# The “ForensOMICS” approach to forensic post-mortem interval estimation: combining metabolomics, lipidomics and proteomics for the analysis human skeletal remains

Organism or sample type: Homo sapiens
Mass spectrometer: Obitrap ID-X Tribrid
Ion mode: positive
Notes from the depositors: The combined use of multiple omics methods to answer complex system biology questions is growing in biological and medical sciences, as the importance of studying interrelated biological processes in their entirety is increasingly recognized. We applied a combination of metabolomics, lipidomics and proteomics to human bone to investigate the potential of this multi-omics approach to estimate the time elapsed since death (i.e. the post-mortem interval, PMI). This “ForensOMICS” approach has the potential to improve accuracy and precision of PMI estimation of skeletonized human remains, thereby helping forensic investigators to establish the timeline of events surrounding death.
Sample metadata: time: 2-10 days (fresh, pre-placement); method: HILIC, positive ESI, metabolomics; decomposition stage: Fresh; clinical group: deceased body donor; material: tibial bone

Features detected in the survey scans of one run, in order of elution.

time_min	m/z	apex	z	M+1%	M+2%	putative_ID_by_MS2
1.03	126.0544	6.7e5	-	-	-	C6H8NO2+
1.07	130.1585	1.3e6	-	-	-
1.60	173.4612	7.9e5	-	-	-
1.60	126.0543	6.3e5	-	-	-	C6H8NO2+
1.61	647.4566	1.0e6	1	55	13
1.63	708.5091	2.0e7	1	48	12
1.63	680.4777	1.4e7	1	46	12
1.63	663.4516	1.3e7	1	48	11
1.63	721.5043	8.6e6	1	51	12
1.63	610.1819	9.1e5	1	51	51
1.63	536.1636	8.6e5	1	47	26
1.63	130.1585	7.9e5	-	-	-
1.63	684.2003	6.2e5	1	67	44
1.63	685.4330	5.5e5	1	56	-
1.63	750.4043	4.9e5	1	59	-
1.66	471.1039	7.6e5	1	21	63
1.67	415.0418	1.9e6	1	18	59
1.67	494.4402	1.5e6	1	27	-
1.67	610.5231	9.8e5	1	42	-
1.67	450.4142	9.4e5	1	32	-
1.67	566.4971	8.5e5	1	34	-
1.67	520.3533	8.2e5	-	-	-
1.67	433.3876	5.9e5	1	31	-
1.67	756.6176	5.4e5	1	52	-
1.67	800.6434	5.4e5	1	41	-
1.67	712.5913	5.4e5	1	45	-
1.67	668.5652	4.8e5	1	39	-
1.67	624.5389	4.1e5	1	41	-
1.68	654.5495	1.2e6	1	38	7
1.68	698.5755	1.2e6	1	37	-
1.68	742.6018	9.3e5	1	40	-
1.68	375.3463	9.2e5	1	22	-
1.68	786.6280	6.4e5	1	44	-
1.68	674.4599	6.0e5	1	35	-
1.68	499.3958	5.2e5	-	-	-
1.68	543.4215	4.7e5	-	-	-
1.68	557.4373	4.7e5	-	-	-
1.68	513.4112	4.4e5	-	-	-
1.68	874.7820	4.3e5	1	46	-
1.68	492.3225	4.0e5	1	31	-
1.69	582.4919	1.9e6	1	33	6
1.69	626.5181	1.7e6	1	40	7
1.69	538.4660	1.6e6	1	32	-
1.69	670.5444	9.6e5	1	41	-
1.69	464.4297	9.2e5	1	30	-
1.69	358.9791	7.9e5	1	9	55
1.69	714.5126	7.6e5	1	43	-
1.69	419.3722	7.1e5	1	24	-
1.69	544.4194	6.0e5	1	34	-
1.69	420.4039	5.6e5	1	30	-
1.69	466.4089	5.5e5	1	30	-
1.69	361.3303	5.0e5	1	24	-
1.69	714.5703	4.3e5	1	45	-
1.70	543.3411	2.5e6	1	37	8
1.70	338.3406	1.4e6	1	24	-
1.70	510.4347	4.9e5	1	34	-
1.71	688.4967	1.2e6	1	40	16
1.71	436.3985	1.0e6	1	34	-
1.72	502.3149	5.6e6	1	36	10	C29H44NO6+
1.72	485.2883	5.5e6	1	31	5	C29H41O6+
1.72	530.3458	1.8e6	1	32	9
1.72	508.4555	1.7e6	1	30	-
1.72	267.1709	1.4e6	1	12	-
1.72	173.4595	1.2e6	-	-	-
1.72	651.4707	1.0e6	1	38	11
1.72	669.4813	6.8e5	1	28	-
1.72	392.3729	6.0e5	1	36	-
1.72	660.4662	5.6e5	1	27	-
1.72	440.2664	5.4e5	1	36	-
1.72	397.2834	5.2e5	1	31	-
1.72	686.4809	4.5e5	1	29	-
1.72	570.4190	4.4e5	2	70	-
1.72	674.4821	4.0e5	1	51	-
1.73	640.5337	3.4e6	1	38	7
1.73	596.5076	2.9e6	1	38	8
1.73	552.4815	2.3e6	1	31	7
1.73	524.4504	2.1e6	1	29	7
1.73	480.4245	1.6e6	1	30	-
1.73	347.3146	4.5e5	1	28	-
1.73	554.4607	4.0e5	1	35	-
1.74	568.4763	2.2e6	1	34	7
1.74	452.3934	7.7e5	1	26	-
1.75	394.3517	1.3e6	1	25	-
1.75	333.2987	9.1e5	1	24	-
1.75	377.3255	7.9e5	1	22	-
1.77	126.0544	6.0e5	-	-	-	C6H8NO2+
1.78	438.3778	2.1e6	1	25	-
1.78	312.2191	1.1e6	1	15	-
1.78	363.3096	8.0e5	1	22	-
1.78	595.4000	7.9e5	1	32	-
1.78	342.2298	4.1e5	-	-	-
1.78	614.4453	4.1e5	-	-	-
1.78	328.3198	4.0e5	-	-	-
1.79	684.5596	4.2e6	1	40	11
1.79	482.4037	2.6e6	1	28	5
1.79	612.5023	2.5e6	1	40	9
1.79	298.2035	2.4e6	1	14	-
1.79	424.3623	1.9e6	1	24	-
1.79	598.4110	1.7e6	1	33	-
1.79	468.3880	1.7e6	1	29	-
1.79	581.3844	1.3e6	1	31	13
1.79	612.4264	1.1e6	1	30	-
1.79	315.2300	9.0e5	1	14	-
1.79	328.2138	6.9e5	-	-	-
1.79	540.4453	6.6e5	1	32	-
1.79	496.4194	6.0e5	1	31	-
1.79	386.2563	4.5e5	-	-	-
1.79	329.2457	4.4e5	-	-	-
1.79	248.2574	4.0e5	-	-	-
1.80	816.6376	9.4e6	1	45	12
1.80	860.6634	9.2e6	1	50	15
1.80	772.6116	8.4e6	1	45	12
1.80	728.5859	6.5e6	1	38	9
1.80	284.1879	5.9e6	1	12	5
1.80	788.6064	5.5e6	1	43	11
1.80	744.5808	5.2e6	1	42	11
1.80	700.5545	4.9e6	1	34	8
1.80	656.5285	3.7e6	1	39	8
1.80	526.4295	2.8e6	1	21	-
1.80	570.4554	2.4e6	1	37	6
1.80	301.2144	2.3e6	1	15	3
1.80	584.3952	2.1e6	1	35	11
1.80	567.3686	2.0e6	1	27	10
1.80	614.4814	1.9e6	1	29	5
1.80	512.4139	1.8e6	1	29	-
1.80	906.6958	1.5e6	-	-	-
1.80	556.4398	1.3e6	1	30	-
1.80	249.2050	5.8e5	1	21	-
1.80	584.4711	5.5e5	1	35	-
1.80	672.4083	5.1e5	1	37	-
1.80	279.2307	4.8e5	-	-	-
1.80	300.2885	4.2e5	-	-	-
1.81	295.2256	1.8e6	1	23	-	C18H31O3+
1.81	277.2150	1.2e6	1	19	-	C18H29O2+
1.81	484.3792	1.1e6	-	-	-
1.81	716.4342	6.5e5	1	56	-
1.81	440.3571	4.7e5	-	-	-
1.82	395.3621	2.1e6	1	26	-
1.82	358.2400	1.9e6	1	28	8
1.82	350.3255	1.8e6	1	27	-
1.82	330.2626	1.4e6	1	14	-	C18H36NO4+
1.82	658.5075	1.1e6	1	34	-
1.82	364.3411	1.1e6	1	28	-
1.82	430.2820	1.0e6	-	-	-
1.82	600.4660	9.3e5	1	33	-
1.82	444.2977	8.4e5	1	22	-
1.82	760.4602	6.9e5	-	-	-
1.82	292.2834	6.9e5	1	15	-
1.82	804.4861	6.0e5	-	-	-
1.82	293.2099	5.9e5	-	-	-	C18H29O3+
1.82	372.2407	5.0e5	-	-	-
1.82	275.2569	4.9e5	-	-	-
1.82	306.2990	4.9e5	-	-	-
1.82	641.4202	4.7e5	-	-	-
1.82	703.5374	4.4e5	-	-	-
1.82	355.2138	4.3e5	-	-	-
1.83	904.6895	1.0e7	1	52	-
1.83	948.7159	8.5e6	1	53	17
1.83	992.7420	6.1e6	1	59	-
1.83	876.6583	5.1e6	1	55	16
1.83	832.6325	5.0e6	1	53	15
1.83	173.4600	1.6e6	-	-	-
1.83	644.4921	8.3e5	1	27	-
1.83	848.5119	5.6e5	-	-	-
1.83	688.5181	5.2e5	1	53	-
1.83	627.4043	5.1e5	-	-	-
1.83	995.7511	4.0e5	-	-	-
1.85	483.3751	6.6e6	2	51	-
1.85	344.2245	2.5e6	1	19	-
1.85	336.3095	2.3e6	1	22	-
1.85	474.3081	1.4e6	1	18	-
1.85	416.2666	1.1e6	1	37	-
1.85	319.2830	1.1e6	1	30	-
1.85	408.3674	1.0e6	1	22	-
1.85	488.3237	8.9e5	1	41	-
1.85	702.5335	8.0e5	-	-	-
1.85	474.8620	5.9e5	2	54	-
1.85	849.5157	5.2e5	-	-	-
1.85	311.2205	4.9e5	-	-	-	C18H31O4+
1.86	505.3882	1.4e7	-	-	-
1.86	228.1948	7.4e5	1	15	-
1.86	506.8924	7.4e5	-	-	-
1.86	496.8748	6.8e5	-	-	-
1.86	532.3495	4.2e5	-	-	-
1.88	518.8880	5.3e5	2	55	-
1.89	681.4921	8.2e6	2	70	-
1.89	505.8896	7.3e6	2	35	-
1.89	920.6845	4.8e6	1	57	15
1.89	469.3594	3.2e6	2	50	-
1.89	380.3364	1.8e6	1	22	-
1.89	460.2928	1.6e6	1	24	-
1.89	994.7482	1.4e6	-	-	-
1.89	452.3935	7.3e5	-	-	-
1.89	518.3341	5.5e5	1	25	-
1.89	746.5593	5.5e5	-	-	-
1.89	892.5383	4.4e5	-	-	-
1.90	549.4139	3.3e7	2	58	-
1.90	527.4009	2.4e7	2	59	-
1.90	491.3726	1.1e7	2	52	-
1.90	703.5052	8.2e6	2	73	-
1.90	725.5184	6.9e6	2	82	-
1.90	747.5314	5.5e6	2	79	-
1.90	645.4635	5.4e6	2	67	-
1.90	667.4768	4.9e6	2	76	-
1.90	689.4895	4.8e6	2	67	-
1.90	964.7112	4.4e6	1	57	15
1.90	769.5442	4.0e6	2	90	-
1.90	711.5026	3.3e6	2	75	-
1.90	330.2086	1.8e6	1	19	-
1.90	424.3624	1.6e6	1	22	-
1.90	504.3188	9.2e5	1	27	-
1.90	540.9009	6.5e5	2	51	-
1.90	656.3989	6.5e5	1	39	-
1.90	190.1252	6.0e5	-	-	-	C9H20NOS+
1.90	496.4195	5.4e5	-	-	-
1.90	497.3770	4.6e5	-	-	-
1.90	700.4243	4.5e5	-	-	-
1.91	513.3853	1.3e7	2	56	-
1.91	482.8595	5.9e5	-	-	-
1.92	533.7161	1.1e6	3	95	-
1.92	548.3915	1.0e6	3	127	-
1.92	316.1929	6.3e5	-	-	-
1.92	504.8730	4.5e5	-	-	-
1.93	571.4268	3.2e7	2	64	-
1.93	535.3984	1.6e7	2	63	-
1.93	791.5571	2.3e6	2	97	-
1.93	733.5157	2.3e6	2	82	-
1.93	755.5284	2.0e6	2	77	-
1.93	813.5701	1.9e6	2	72	-
1.93	468.3881	1.0e6	1	32	-
1.93	835.5829	8.3e5	-	-	-
1.94	593.4399	3.8e7	2	62	-
1.94	563.0667	1.5e6	3	69	-
1.94	606.9396	7.9e5	-	-	-
1.94	584.9262	6.8e5	2	65	-
1.94	562.9141	5.2e5	-	-	-
1.94	521.3255	5.0e5	2	44	-
1.94	879.6088	4.8e5	-	-	-
1.94	519.0404	4.4e5	3	67	-
1.94	744.4506	4.2e5	-	-	-
1.95	557.4112	2.0e7	2	66	-
1.95	577.7419	1.1e6	3	110	-
1.95	539.3822	6.6e5	-	-	-
1.95	524.3722	5.7e5	3	92	-
1.95	126.0544	5.1e5	-	-	-	C6H8NO2+
1.95	592.4174	8.5e5	3	117	-
1.95	543.3385	5.2e5	2	65	-
1.96	628.9529	8.1e5	2	45	-
1.96	553.7233	6.6e5	3	111	-
1.97	659.4791	8.1e7	2	71	-
1.97	637.4660	8.1e7	2	67	-
1.97	615.4527	5.4e7	2	66	-
1.97	601.4373	4.3e7	2	70	-
1.97	579.4242	3.5e7	2	64	-
1.97	777.5413	1.2e6	2	97	-
1.97	799.5544	1.1e6	2	68	-
1.97	836.0848	1.1e6	2	67	-
1.97	607.0928	9.7e5	3	67	-
1.97	901.6224	8.2e5	2	86	-
1.97	857.5958	8.2e5	2	135	-
1.97	880.1106	7.8e5	-	-	-
1.97	539.0476	7.4e5	-	-	-
1.97	543.3957	7.1e5	2	43	-
1.97	173.4625	7.0e5	-	-	-
1.97	621.7681	6.6e5	3	107	-
1.97	788.4762	6.4e5	-	-	-
1.97	650.9658	6.2e5	-	-	-
1.97	512.4139	6.1e5	-	-	-
1.97	843.5806	5.9e5	2	103	-
1.97	673.4931	5.9e5	2	64	-
1.97	696.0099	5.8e5	-	-	-
1.97	832.5023	5.8e5	1	60	-
1.97	821.5672	5.8e5	2	105	-
1.97	565.3513	5.4e5	2	54	-
1.97	568.3982	5.4e5	3	104	-
1.97	583.0736	4.2e5	3	128	-
1.98	623.4502	2.8e7	2	68	-
1.98	587.3641	6.9e5	2	45	-
1.99	672.9786	4.2e5	-	-	-
2.01	681.4919	5.4e7	2	72	-
2.01	645.4634	3.6e7	2	78	-
2.01	326.3769	5.2e6	1	25	-
2.01	587.4217	6.8e5	2	59	-
2.01	469.2942	4.2e5	-	-	-
2.02	703.5049	6.7e7	2	74	-
2.02	667.4765	3.6e7	2	78	-
2.02	694.9910	8.1e5	2	103	-
2.02	565.4088	7.6e5	-	-	-
2.02	491.3071	6.3e5	-	-	-
2.02	658.9652	5.8e5	-	-	-
2.02	609.4344	5.4e5	2	100	-
2.02	740.0343	5.2e5	-	-	-
2.02	717.5141	5.1e5	-	-	-
2.02	761.5439	4.2e5	-	-	-
2.03	725.5179	4.7e7	2	82	-
2.04	631.4476	7.5e5	2	50	-
2.05	747.5310	3.8e7	2	83	-
2.05	689.4892	2.6e7	2	76	-
2.05	717.0048	4.1e5	-	-	-
2.06	702.9914	5.6e5	-	-	-
2.07	173.4599	2.6e6	-	-	-
2.07	653.4609	7.6e5	2	72	-
2.07	513.3647	5.0e5	-	-	-
2.07	739.0179	4.1e5	-	-	-
2.08	769.5437	4.3e7	2	84	-
2.08	711.5023	2.7e7	2	85	-
2.08	533.7160	1.5e7	3	92	-
2.08	226.1792	3.9e6	1	16	-
2.08	519.0405	3.8e6	3	105	-
2.08	244.1897	1.0e6	-	-	-	C13H26NO3+
2.08	363.2189	8.4e5	-	-	-
2.08	528.0401	5.5e5	3	78	-
2.08	513.3200	5.5e5	2	60	-
2.09	791.5569	4.4e7	2	87	-
2.09	733.5156	3.7e7	2	78	-
2.09	755.5284	3.1e7	2	79	-
2.09	813.5700	2.7e7	2	91	-
2.09	509.6971	2.0e6	3	85	-
2.09	675.4736	9.2e5	2	65	-
2.09	697.4876	8.5e5	2	77	-
2.09	535.3333	6.1e5	-	-	-
2.09	805.5697	4.5e5	-	-	-
2.10	548.3913	1.6e7	3	100	-
2.11	777.5413	1.3e7	2	86	-
2.11	542.7155	7.8e5	-	-	-
2.11	719.5003	6.9e5	2	58	-
2.11	557.3463	4.9e5	2	63	-
2.12	563.0665	1.7e7	3	94	-
2.12	835.5829	1.2e7	2	99	-
2.12	799.5542	9.6e6	2	78	-
2.12	524.3723	7.1e6	3	89	-
2.12	173.4604	1.1e6	-	-	-
2.13	577.7417	1.4e7	3	91	-
2.13	539.0475	1.1e7	3	84	-
2.13	533.3721	5.2e5	-	-	-
2.13	557.3901	4.4e5	3	114	-
2.13	553.7230	8.5e6	3	108	-
2.13	593.0860	6.7e6	-	-	-
2.13	593.4202	2.7e6	-	-	-
2.13	586.7419	6.1e5	3	69	-
2.13	572.0664	5.2e5	3	101	-
2.13	601.3719	4.1e5	-	-	-
2.15	857.5956	9.3e6	2	90	-
2.15	821.5675	7.8e6	2	91	-
2.15	593.7546	7.9e5	-	-	-
2.15	372.2739	4.5e5	-	-	-	C20H38NO5+
2.15	212.1637	7.7e5	-	-	-	C12H22NO2+
2.15	319.2256	4.3e5	-	-	-	C20H31O3+
2.16	592.4173	1.2e7	3	109	-
2.16	607.0927	1.1e7	3	111	-
2.16	568.3981	9.7e6	3	83	-
2.16	879.6089	8.7e6	2	94	-
2.16	843.5803	7.4e6	2	90	-
2.16	901.6221	6.9e6	2	110	-
2.16	865.5935	4.6e6	2	94	-
2.16	214.1429	4.7e5	-	-	-
2.16	335.2204	4.7e5	1	25	-
2.17	621.7681	6.3e6	3	97	-
2.17	583.0736	6.1e6	3	86	-
2.17	923.6353	4.0e6	1	58	-
2.17	348.2735	1.4e6	1	24	-
2.17	353.2291	1.2e6	1	23	-
2.17	925.1396	8.3e5	-	-	-
2.17	295.2257	7.9e5	1	16	-	C18H31O3+
2.17	195.1230	7.0e5	-	-	-
2.17	393.2244	4.2e5	1	27	-
2.18	326.3769	4.5e7	1	24	3
2.20	209.1376	4.7e5	-	-	-
2.21	597.7491	4.4e6	3	89	-
2.21	924.1369	3.9e6	-	-	-
2.21	887.6065	3.2e6	2	90	-
2.21	637.1123	3.2e6	1	4	-
2.21	332.3299	1.8e6	1	29	-
2.21	298.3457	1.4e6	1	19	-	C20H44N+
2.21	340.3565	1.3e6	1	26	-	C22H46NO+
2.21	388.2355	6.3e5	1	22	-
2.21	270.3144	4.5e5	-	-	-
2.21	309.1716	3.9e5	-	-	-
2.22	304.2987	6.1e6	1	23	3
2.23	637.7811	4.5e5	-	-	-
2.24	636.4435	5.0e6	3	116	-
2.24	342.3721	1.1e6	1	25	-	C22H48NO+
2.24	242.2832	8.0e5	1	18	-	C16H36N+
2.25	257.0985	4.3e5	-	-	-
2.26	651.1188	5.2e6	3	89	-
2.26	612.4243	4.6e6	3	92	-
2.26	909.6193	3.4e6	2	89	-
2.26	945.6484	3.3e6	2	97	-
2.26	967.6614	2.8e6	2	99	-
2.26	931.6325	2.1e6	-	-	-
2.26	637.4461	1.3e6	-	-	-
2.26	286.3093	8.0e5	1	21	-
2.26	256.2988	7.2e5	1	20	-	C17H38N+
2.26	432.2611	6.5e5	1	21	-
2.26	476.2870	6.4e5	-	-	-
2.26	130.1584	6.1e5	-	-	-
2.26	114.0907	5.8e5	-	-	-	C6H12NO+
2.27	240.1585	4.0e5	1	20	-	C13H22NO3+
2.29	665.7944	3.1e6	3	91	-
2.29	932.1343	1.8e6	1	21	-
